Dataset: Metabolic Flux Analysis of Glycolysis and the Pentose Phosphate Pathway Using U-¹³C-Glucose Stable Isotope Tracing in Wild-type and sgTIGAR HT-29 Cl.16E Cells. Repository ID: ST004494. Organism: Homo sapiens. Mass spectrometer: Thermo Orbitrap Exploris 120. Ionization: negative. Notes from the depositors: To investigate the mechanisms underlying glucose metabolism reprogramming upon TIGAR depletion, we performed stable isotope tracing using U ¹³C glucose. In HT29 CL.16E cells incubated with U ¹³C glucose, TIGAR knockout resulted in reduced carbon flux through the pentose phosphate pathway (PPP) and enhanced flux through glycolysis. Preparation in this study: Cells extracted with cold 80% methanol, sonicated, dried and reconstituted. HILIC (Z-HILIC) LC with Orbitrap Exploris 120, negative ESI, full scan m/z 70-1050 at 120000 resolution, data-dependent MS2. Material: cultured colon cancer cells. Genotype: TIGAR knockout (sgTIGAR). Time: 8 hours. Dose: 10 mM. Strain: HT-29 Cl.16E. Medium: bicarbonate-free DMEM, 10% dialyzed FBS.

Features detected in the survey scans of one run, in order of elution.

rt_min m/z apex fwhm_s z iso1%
0.42 776.5807 1.7e6 6 1 63
0.42 366.1427 1.6e6 3 - -
0.42 748.5279 1.5e6 4 - -
0.42 295.2280 1.1e6 4 - -
0.42 840.5760 1.0e6 4 - -
0.42 847.6169 1.0e6 5 - -
0.42 807.6165 8.0e5 4 1 47
0.42 736.5135 7.3e5 5 1 36
0.42 742.5389 7.0e5 4 - -
0.42 766.5414 6.9e5 4 - -
0.42 843.5945 6.2e5 5 - -
0.42 112.0517 5.9e5 43 - -
0.42 831.6280 5.8e5 5 - -
0.42 775.5702 5.7e5 5 - -
0.42 319.2279 4.9e5 2 - -
0.42 237.1860 4.8e5 3 - -
0.42 90.7312 4.3e5 6 - -
0.42 300.0259 4.3e5 2 - -
0.42 87.8406 4.0e5 4 - -
0.42 831.5950 3.5e5 3 1 62
0.42 740.5241 3.5e5 5 - -
0.42 734.4774 2.9e5 3 - -
0.42 849.6237 2.6e5 3 - -
0.42 339.1812 2.2e5 2 - -
0.42 250.1449 2.1e5 10 - -
0.42 195.1390 1.7e6 2 1 13
0.42 722.5137 1.6e6 3 1 54
0.42 239.1289 1.5e6 2 - -
0.42 714.5078 1.2e6 4 1 49
0.42 762.5077 1.2e6 3 1 50
0.42 805.6103 8.7e5 6 - -
0.42 309.2048 8.3e5 3 - -
0.42 349.1444 7.2e5 3 - -
0.42 248.9733 5.2e5 3 - -
0.42 217.9764 5.0e5 1 - -
0.42 234.9837 4.5e5 1 - -
0.42 340.2102 4.5e5 5 - -
0.42 293.2123 3.7e5 3 - -
0.42 779.5556 3.2e5 3 - -
0.42 672.4972 2.7e5 3 - -
0.42 768.5468 2.4e5 2 - -
0.42 700.5285 2.4e5 3 - -
0.42 317.2123 2.1e5 3 - -
0.42 323.2592 2.1e5 2 - -
0.42 819.6563 2.0e5 3 - -
0.42 87.6166 2.0e5 4 - -
0.43 135.0452 1.4e6 2 - -
0.43 804.6105 1.0e6 5 - -
0.43 223.1704 6.5e5 2 - -
0.43 106.0411 3.5e5 1 - -
0.43 698.5134 3.4e5 2 - -
0.43 872.5632 3.2e5 6 - -
0.43 388.2526 3.0e5 2 - -
0.43 780.5936 2.9e5 2 - -
0.43 241.1445 2.8e5 3 - -
0.43 281.2430 2.1e5 2 - -
0.43 343.2277 1.9e5 2 - -
0.43 362.2913 1.9e5 3 - -
0.43 151.0401 9.7e5 2 - -
0.43 168.9894 8.8e5 31 - -
0.43 765.5419 8.3e5 4 - -
0.43 314.2160 7.9e5 3 - -
0.43 794.5737 6.4e5 6 - -
0.43 283.2279 5.3e5 4 - -
0.43 800.5847 5.0e5 2 1 70
0.43 207.1390 4.1e5 4 - -
0.43 358.2421 3.6e5 2 - -
0.43 686.4766 3.4e5 5 - -
0.43 743.5425 3.3e5 3 - -
0.43 281.2123 3.0e5 3 - -
0.43 351.2152 2.9e5 2 - -
0.43 340.2314 2.8e5 2 - -
0.43 786.5291 2.6e5 2 - -
0.43 477.3433 2.4e5 3 - -
0.43 373.1445 2.4e5 2 - -
0.43 277.1809 2.3e5 3 - -
0.43 445.1866 2.0e5 3 - -
0.43 352.2313 1.8e5 2 - -
0.44 121.0295 1.4e6 1 - -
0.44 211.1703 1.1e6 2 - -
0.44 224.0565 5.2e5 1 - -
0.44 281.1733 4.1e5 2 - -
0.44 793.5363 4.1e5 5 - -
0.44 375.0341 3.3e5 3 - -
0.44 351.1235 3.1e5 1 - -
0.44 771.5297 2.6e5 3 - -
0.44 734.5133 2.4e5 3 - -
0.44 235.1703 2.0e5 1 - -
0.44 712.4924 1.9e5 4 - -
0.44 197.1546 1.1e6 2 - -
0.44 255.1967 6.5e5 3 - -
0.44 736.4922 5.0e5 4 - -
0.44 773.5455 3.2e5 4 - -
0.44 717.5232 2.2e5 4 - -
0.45 94.0047 6.4e5 1 - -
0.45 413.2091 4.1e5 4 - -
0.45 708.4456 3.7e5 4 - -
0.45 779.5876 2.8e5 6 - -
0.45 410.2346 2.4e5 2 - -
0.45 300.2003 2.2e5 3 - -
